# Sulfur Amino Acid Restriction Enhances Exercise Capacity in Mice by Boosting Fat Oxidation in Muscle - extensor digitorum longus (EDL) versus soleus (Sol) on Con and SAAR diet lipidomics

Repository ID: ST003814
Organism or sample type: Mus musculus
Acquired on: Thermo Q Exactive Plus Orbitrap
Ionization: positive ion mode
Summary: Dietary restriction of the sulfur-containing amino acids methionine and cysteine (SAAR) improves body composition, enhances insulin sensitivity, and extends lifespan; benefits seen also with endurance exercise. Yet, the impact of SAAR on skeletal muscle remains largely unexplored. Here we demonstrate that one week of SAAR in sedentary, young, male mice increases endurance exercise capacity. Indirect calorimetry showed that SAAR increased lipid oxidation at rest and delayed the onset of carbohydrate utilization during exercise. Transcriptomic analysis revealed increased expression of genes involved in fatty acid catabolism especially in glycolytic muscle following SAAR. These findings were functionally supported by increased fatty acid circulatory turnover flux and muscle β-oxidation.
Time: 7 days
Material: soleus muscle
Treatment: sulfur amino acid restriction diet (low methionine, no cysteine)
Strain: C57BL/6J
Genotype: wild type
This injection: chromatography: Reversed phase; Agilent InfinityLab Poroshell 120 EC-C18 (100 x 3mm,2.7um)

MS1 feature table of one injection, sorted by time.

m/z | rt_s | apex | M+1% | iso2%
588.410 | 442 | 3.9e5 | - | -
360.274 | 442 | 3.9e5 | - | -
339.252 | 443 | 2.7e6 | 21 | -
384.310 | 443 | 2.4e6 | 22 | -
333.205 | 443 | 1.8e6 | 21 | -
454.388 | 443 | 1.4e6 | 29 | -
261.148 | 443 | 1.3e6 | - | -
356.279 | 443 | 1.3e6 | - | -
438.357 | 443 | 1.1e6 | - | -
408.347 | 443 | 1.1e6 | - | -
426.321 | 443 | 1.0e6 | - | -
420.347 | 443 | 7.3e5 | - | -
906.671 | 443 | 5.8e5 | - | -
512.394 | 443 | 5.5e5 | - | -
448.269 | 443 | 5.3e5 | - | -
343.224 | 443 | 4.6e5 | - | -
422.362 | 443 | 4.4e5 | - | -
368.279 | 443 | 4.3e5 | - | -
704.515 | 443 | 4.2e5 | - | -
395.279 | 443 | 4.2e5 | - | -
562.394 | 443 | 3.5e5 | - | -
440.267 | 445 | 1.9e6 | 22 | -
311.258 | 445 | 1.2e6 | - | -
275.237 | 445 | 9.5e5 | - | -
428.373 | 445 | 8.4e5 | - | -
377.266 | 445 | 8.2e5 | - | -
426.342 | 445 | 7.0e5 | - | -
385.237 | 445 | 5.0e5 | - | -
253.143 | 445 | 4.6e5 | - | -
400.341 | 446 | 1.5e6 | - | -
309.278 | 446 | 1.2e6 | - | -
255.231 | 446 | 9.8e5 | - | -
660.488 | 446 | 5.7e5 | - | -
423.310 | 446 | 4.3e5 | - | -
516.389 | 446 | 3.9e5 | - | -
287.200 | 447 | 2.9e6 | 19 | -
376.284 | 447 | 1.2e6 | - | -
291.268 | 447 | 1.0e6 | - | -
616.462 | 447 | 8.6e5 | - | -
382.315 | 447 | 6.5e5 | - | -
528.389 | 447 | 5.9e5 | - | -
409.294 | 447 | 4.8e5 | - | -
307.263 | 449 | 2.3e6 | 22 | -
322.237 | 449 | 1.7e6 | - | -
323.257 | 449 | 1.6e6 | 23 | -
329.174 | 449 | 1.3e6 | 28 | -
392.315 | 449 | 1.0e6 | - | -
350.268 | 449 | 7.2e5 | - | -
486.378 | 449 | 6.7e5 | - | -
418.331 | 449 | 5.5e5 | - | -
708.488 | 449 | 5.1e5 | - | -
556.420 | 449 | 4.1e5 | - | -
534.238 | 449 | 3.7e5 | - | -
358.295 | 450 | 2.2e6 | 21 | -
364.284 | 450 | 1.0e6 | 40 | -
284.177 | 450 | 9.2e5 | - | -
403.201 | 450 | 8.4e5 | - | -
406.331 | 450 | 8.0e5 | - | -
380.279 | 450 | 6.4e5 | - | -
257.153 | 450 | 5.8e5 | - | -
340.320 | 450 | 4.4e5 | - | -
964.713 | 450 | 4.0e5 | - | -
270.193 | 450 | 3.4e5 | - | -
275.164 | 452 | 3.2e6 | 20 | -
327.077 | 452 | 3.2e6 | 20 | -
315.156 | 452 | 2.3e6 | 19 | -
376.232 | 452 | 2.1e6 | 16 | -
267.174 | 452 | 2.0e6 | 19 | -
366.263 | 452 | 1.4e6 | - | -
309.326 | 452 | 1.1e6 | - | -
572.436 | 452 | 1.0e6 | - | -
461.288 | 452 | 6.2e5 | - | -
506.347 | 452 | 4.0e5 | - | -
263.127 | 452 | 3.7e5 | - | -
314.183 | 452 | 3.7e5 | - | -
586.431 | 452 | 3.5e5 | - | -
398.362 | 452 | 3.4e5 | - | -
524.394 | 452 | 3.4e5 | - | -
602.426 | 452 | 3.4e5 | - | -
301.179 | 453 | 1.9e6 | 18 | -
267.231 | 453 | 1.3e6 | - | -
362.268 | 453 | 1.0e6 | - | -
425.325 | 453 | 9.1e5 | - | -
335.257 | 453 | 8.6e5 | - | -
321.263 | 453 | 7.0e5 | - | -
664.462 | 453 | 6.7e5 | - | -
483.271 | 453 | 6.5e5 | - | -
307.093 | 453 | 5.3e5 | - | -
496.399 | 453 | 5.0e5 | - | -
524.430 | 453 | 4.3e5 | - | -
344.351 | 453 | 3.4e5 | - | -
466.258 | 454 | 2.6e6 | 37 | -
327.158 | 454 | 1.6e6 | 22 | -
528.410 | 454 | 1.3e6 | 28 | -
344.185 | 454 | 6.7e5 | - | -
295.310 | 454 | 5.8e5 | - | -
363.250 | 454 | 5.2e5 | - | -
347.255 | 454 | 4.9e5 | - | -
620.436 | 456 | 1.2e6 | 33 | -
282.279 | 456 | 1.1e6 | - | -
263.200 | 456 | 1.1e6 | - | -
348.237 | 456 | 1.0e6 | - | -
325.179 | 456 | 5.3e5 | - | -
300.289 | 456 | 4.5e5 | - | -
354.300 | 456 | 4.1e5 | - | -
317.151 | 456 | 4.0e5 | - | -
398.071 | 456 | 3.8e5 | - | -
296.193 | 456 | 3.6e5 | - | -
420.308 | 457 | 8.9e5 | - | -
397.295 | 457 | 5.3e5 | - | -
738.390 | 457 | 4.3e5 | - | -
398.578 | 457 | 4.1e5 | - | -
288.253 | 457 | 3.5e5 | - | -
306.214 | 457 | 3.4e5 | - | -
325.273 | 459 | 1.9e6 | 26 | -
484.384 | 459 | 1.6e6 | 24 | -
298.346 | 459 | 1.5e6 | - | -
576.410 | 459 | 1.3e6 | 37 | -
410.362 | 459 | 7.2e5 | - | -
424.378 | 459 | 7.0e5 | - | -
382.331 | 459 | 6.8e5 | - | -
436.378 | 459 | 5.8e5 | - | -
393.299 | 459 | 5.1e5 | - | -
510.415 | 459 | 4.8e5 | - | -
854.582 | 459 | 4.7e5 | - | -
530.405 | 459 | 3.9e5 | - | -
376.269 | 459 | 3.7e5 | - | -
303.159 | 459 | 3.5e5 | - | -
570.436 | 459 | 3.5e5 | - | -
314.305 | 459 | 3.5e5 | - | -
371.326 | 460 | 1.5e6 | - | -
810.556 | 460 | 7.4e5 | 47 | -
366.336 | 460 | 7.3e5 | - | -
251.237 | 460 | 7.0e5 | - | -
381.109 | 460 | 5.1e5 | - | -
499.403 | 460 | 3.5e5 | - | -
442.258 | 461 | 3.4e6 | 31 | -
386.326 | 461 | 2.6e6 | 19 | -
440.357 | 461 | 1.6e6 | 22 | -
707.282 | 461 | 8.9e5 | - | -
343.153 | 461 | 8.3e5 | - | -
416.242 | 461 | 7.6e5 | - | -
264.135 | 461 | 6.4e5 | - | -
674.504 | 461 | 4.5e5 | - | -
468.308 | 461 | 4.2e5 | - | -
466.352 | 461 | 3.8e5 | - | -
532.384 | 463 | 1.6e6 | 29 | -
257.190 | 463 | 7.2e5 | - | -
526.410 | 463 | 4.8e5 | - | -
270.315 | 464 | 2.4e6 | 18 | -
766.530 | 464 | 1.3e6 | 36 | -
360.237 | 464 | 9.3e5 | - | -
319.262 | 464 | 9.1e5 | - | -
336.253 | 464 | 8.0e5 | - | -
500.394 | 464 | 5.2e5 | - | -
279.174 | 464 | 4.5e5 | - | -
299.141 | 464 | 3.7e5 | - | -
327.195 | 464 | 3.5e5 | - | -
413.229 | 464 | 3.5e5 | - | -
488.357 | 465 | 1.3e6 | 27 | 38
360.216 | 465 | 1.2e6 | - | -
630.478 | 465 | 5.4e5 | - | -
379.305 | 465 | 3.8e5 | - | -
466.388 | 465 | 3.6e5 | - | -
452.373 | 465 | 3.6e5 | - | -
540.425 | 465 | 3.5e5 | - | -
526.316 | 467 | 2.2e6 | 36 | -
722.504 | 467 | 1.4e6 | 49 | -
369.203 | 467 | 1.3e6 | - | -
396.331 | 467 | 1.2e6 | - | -
360.253 | 467 | 9.7e5 | - | -
414.300 | 467 | 9.4e5 | - | -
343.190 | 467 | 9.3e5 | - | -
546.284 | 467 | 6.8e5 | 44 | -
339.192 | 467 | 6.8e5 | - | -
673.406 | 467 | 6.7e5 | - | -
402.357 | 467 | 5.3e5 | - | -
272.208 | 467 | 5.0e5 | - | -
531.270 | 467 | 4.6e5 | - | -
614.352 | 467 | 4.1e5 | - | -
327.289 | 467 | 3.9e5 | - | -
477.216 | 467 | 3.8e5 | - | -
381.383 | 467 | 3.8e5 | - | -
384.346 | 468 | 2.0e6 | 24 | -
352.247 | 468 | 1.9e6 | 22 | -
341.352 | 468 | 1.4e6 | 20 | -
438.393 | 468 | 1.2e6 | 30 | -
341.208 | 468 | 1.1e6 | - | -
426.393 | 468 | 9.0e5 | 39 | -
341.304 | 468 | 8.1e5 | - | -
407.315 | 468 | 8.1e5 | - | -
363.206 | 468 | 7.4e5 | - | -
250.188 | 468 | 6.9e5 | - | -
655.396 | 468 | 6.2e5 | - | -
383.315 | 468 | 6.1e5 | - | -
359.257 | 468 | 6.1e5 | - | -
375.252 | 468 | 5.5e5 | - | -
453.357 | 468 | 3.5e5 | - | -
446.323 | 470 | 3.4e6 | 24 | -
309.159 | 470 | 1.7e6 | 25 | -
412.378 | 470 | 1.6e6 | 27 | -
361.270 | 470 | 1.4e6 | - | -
308.151 | 470 | 1.2e6 | - | -
376.232 | 470 | 8.0e5 | - | -
586.452 | 470 | 7.9e5 | - | -
424.622 | 470 | 7.8e5 | - | -
387.250 | 470 | 4.4e5 | - | -
372.346 | 470 | 4.1e5 | - | -
398.362 | 470 | 3.7e5 | - | -
253.252 | 470 | 3.7e5 | - | -
678.477 | 471 | 2.1e6 | 32 | -
497.317 | 471 | 1.6e6 | 28 | 36
293.208 | 471 | 8.4e5 | - | -
342.336 | 471 | 7.9e5 | - | -
424.063 | 471 | 6.1e5 | - | -
341.093 | 471 | 4.7e5 | - | -
251.154 | 471 | 4.5e5 | - | -
356.315 | 471 | 4.0e5 | - | -
494.323 | 472 | 2.5e6 | 23 | -
421.232 | 472 | 1.8e6 | 18 | -
275.200 | 472 | 1.4e6 | 22 | -
360.362 | 472 | 1.4e6 | 32 | -
335.278 | 472 | 1.3e6 | - | -
251.179 | 472 | 1.0e6 | - | -
542.426 | 472 | 9.4e5 | - | -
395.315 | 472 | 8.4e5 | - | -
334.191 | 472 | 7.7e5 | - | -
355.223 | 472 | 6.3e5 | - | -
444.307 | 472 | 5.5e5 | - | -
516.365 | 472 | 5.3e5 | - | -
440.409 | 472 | 5.0e5 | - | -
776.572 | 472 | 4.6e5 | - | -
738.441 | 472 | 4.5e5 | - | -
430.352 | 472 | 4.3e5 | - | -
351.192 | 472 | 4.0e5 | - | -
402.320 | 472 | 3.9e5 | - | -
314.276 | 472 | 3.5e5 | - | -
412.341 | 474 | 3.2e6 | 23 | -
634.452 | 474 | 2.5e6 | 39 | -
374.289 | 474 | 1.6e6 | 17 | -
500.370 | 474 | 1.6e6 | 29 | -
512.300 | 474 | 1.6e6 | 30 | -
498.355 | 474 | 1.5e6 | - | -
348.237 | 474 | 1.1e6 | - | -
781.446 | 474 | 9.2e5 | - | -
305.159 | 474 | 7.9e5 | - | -
271.226 | 474 | 7.9e5 | - | -
359.211 | 474 | 6.1e5 | - | -
421.331 | 474 | 5.5e5 | - | -
357.260 | 474 | 5.3e5 | - | -
352.305 | 474 | 5.1e5 | - | -
420.295 | 474 | 4.6e5 | - | -
338.341 | 474 | 4.2e5 | - | -
457.303 | 474 | 3.4e5 | - | -
695.339 | 475 | 2.3e6 | 41 | -
448.327 | 475 | 1.8e6 | 22 | -
378.248 | 475 | 1.3e6 | - | -
399.177 | 475 | 1.1e6 | - | -
316.284 | 475 | 7.8e5 | - | -
468.404 | 475 | 5.7e5 | - | -
509.345 | 475 | 3.5e5 | - | -
647.261 | 477 | 1.7e6 | 48 | -
313.273 | 477 | 1.6e6 | - | -
409.330 | 477 | 1.6e6 | 30 | -
498.399 | 477 | 1.5e6 | 27 | -
259.169 | 477 | 1.4e6 | 21 | -
440.373 | 477 | 1.1e6 | 22 | -
423.346 | 477 | 1.1e6 | - | -
273.184 | 477 | 9.9e5 | - | -
469.352 | 477 | 9.3e5 | - | -
351.099 | 477 | 9.1e5 | - | -
732.546 | 477 | 7.8e5 | 39 | -
369.299 | 477 | 5.9e5 | - | -
514.410 | 477 | 5.3e5 | - | -
327.158 | 477 | 4.8e5 | - | -
510.451 | 477 | 4.7e5 | - | -
405.260 | 477 | 4.4e5 | - | -
708.407 | 477 | 4.3e5 | - | -
687.443 | 478 | 3.0e6 | 43 | -
639.365 | 478 | 3.0e6 | 50 | -
590.425 | 478 | 2.6e6 | 36 | -
411.346 | 478 | 7.2e5 | - | -
291.252 | 478 | 6.6e5 | - | -
333.242 | 478 | 6.5e5 | - | -
642.341 | 478 | 5.0e5 | - | -
967.521 | 478 | 4.1e5 | - | -
613.277 | 478 | 3.5e5 | - | -
688.519 | 479 | 1.1e6 | 37 | -
343.203 | 479 | 1.1e6 | - | -
468.368 | 479 | 9.6e5 | 35 | -
380.258 | 479 | 7.8e5 | - | -
328.320 | 479 | 7.4e5 | - | -
355.320 | 479 | 3.9e5 | - | -
595.381 | 479 | 3.4e5 | - | -
590.321 | 481 | 1.6e6 | 31 | -
368.351 | 481 | 1.3e6 | 22 | -
799.676 | 481 | 1.1e6 | 54 | -
605.380 | 481 | 7.9e5 | 54 | -
496.435 | 481 | 7.5e5 | - | -
619.438 | 481 | 6.6e5 | - | -
482.323 | 481 | 4.9e5 | - | -
950.523 | 481 | 4.9e5 | 51 | -
301.141 | 482 | 1.9e6 | 18 | -
454.373 | 482 | 1.6e6 | 27 | -
400.596 | 482 | 9.2e5 | - | -
354.263 | 482 | 8.9e5 | - | -
341.268 | 482 | 8.8e5 | - | -
318.206 | 482 | 8.0e5 | - | -
966.517 | 482 | 7.9e5 | - | -
400.089 | 482 | 5.0e5 | - | -
574.315 | 482 | 5.0e5 | - | -
546.399 | 484 | 2.9e6 | 28 | -
644.493 | 484 | 1.6e6 | 41 | -
351.325 | 484 | 1.3e6 | 24 | -
353.304 | 484 | 1.2e6 | - | -
333.314 | 484 | 9.5e5 | - | -
419.313 | 484 | 6.8e5 | - | -
391.319 | 484 | 5.0e5 | - | -
258.242 | 484 | 4.2e5 | - | -
435.346 | 484 | 3.6e5 | - | -
363.250 | 484 | 3.5e5 | - | -
321.232 | 484 | 3.5e5 | - | -
357.347 | 485 | 1.8e6 | 21 | -
356.279 | 485 | 1.5e6 | - | -
356.351 | 485 | 1.4e6 | - | -
253.216 | 485 | 1.2e6 | - | -
265.179 | 485 | 3.6e5 | - | -
361.190 | 486 | 6.6e5 | - | -
316.226 | 486 | 5.7e5 | - | -
704.411 | 486 | 4.0e5 | - | -
255.210 | 488 | 3.3e6 | 19 | -
600.467 | 488 | 2.3e6 | 31 | -
410.346 | 488 | 1.4e6 | - | -
542.321 | 488 | 1.4e6 | 26 | -
636.386 | 488 | 1.3e6 | 34 | -
296.294 | 488 | 1.1e6 | - | -
390.336 | 488 | 7.0e5 | - | -
478.292 | 488 | 6.3e5 | - | -
329.174 | 488 | 5.9e5 | - | -
336.289 | 488 | 5.8e5 | - | -
286.310 | 488 | 5.7e5 | - | -
467.372 | 488 | 5.4e5 | - | -
405.335 | 488 | 5.2e5 | - | -
416.279 | 488 | 5.0e5 | - | -
596.334 | 488 | 5.0e5 | - | -
314.268 | 488 | 4.7e5 | - | -
925.704 | 488 | 4.6e5 | - | -
331.226 | 488 | 4.2e5 | - | -
331.262 | 488 | 3.8e5 | - | -
470.419 | 488 | 3.4e5 | - | -
367.320 | 489 | 2.4e6 | 22 | -
502.373 | 489 | 2.3e6 | 29 | -
349.309 | 489 | 1.8e6 | 24 | -
502.292 | 489 | 1.4e6 | 28 | -
365.304 | 489 | 1.1e6 | - | -
311.200 | 489 | 1.1e6 | 21 | -
265.194 | 489 | 9.7e5 | - | -
934.528 | 489 | 9.4e5 | 49 | -
484.399 | 489 | 6.9e5 | 37 | -
279.174 | 489 | 6.8e5 | - | -
491.253 | 489 | 6.1e5 | - | -
354.242 | 489 | 5.7e5 | - | -
548.274 | 489 | 5.5e5 | - | -
418.273 | 489 | 5.0e5 | - | -
692.411 | 489 | 4.4e5 | - | -
385.273 | 489 | 4.4e5 | - | -
507.328 | 489 | 4.3e5 | - | -
702.399 | 489 | 4.0e5 | - | -
393.320 | 489 | 3.9e5 | - | -
398.305 | 489 | 3.8e5 | - | -
389.304 | 489 | 3.8e5 | - | -
344.258 | 489 | 3.5e5 | - | -
253.194 | 491 | 2.8e6 | 19 | -
330.214 | 491 | 1.2e6 | - | -
255.174 | 491 | 7.9e5 | - | -
722.446 | 491 | 5.8e5 | 40 | -
652.381 | 491 | 5.7e5 | - | -
405.297 | 491 | 4.2e5 | - | -
678.396 | 491 | 3.5e5 | - | -
556.441 | 492 | 2.7e6 | 35 | -
444.367 | 492 | 1.9e6 | 26 | -
364.320 | 492 | 4.6e5 | - | -
631.469 | 493 | 2.9e6 | 40 | -
312.362 | 493 | 2.3e6 | 26 | -
935.625 | 493 | 2.0e6 | 55 | 20
349.294 | 493 | 1.2e6 | - | -
851.707 | 493 | 1.0e6 | 45 | -
426.638 | 493 | 1.0e6 | 29 | -
597.379 | 493 | 9.8e5 | 40 | -
426.078 | 493 | 8.8e5 | - | -
583.363 | 493 | 7.8e5 | - | -
668.412 | 493 | 7.5e5 | 39 | -
596.355 | 493 | 6.6e5 | - | -
626.513 | 493 | 6.2e5 | - | -
609.379 | 493 | 5.2e5 | - | -
461.339 | 493 | 5.1e5 | - | -
366.321 | 493 | 4.9e5 | - | -
744.444 | 493 | 4.2e5 | 65 | -
746.561 | 493 | 3.8e5 | - | -
611.395 | 493 | 3.5e5 | - | -
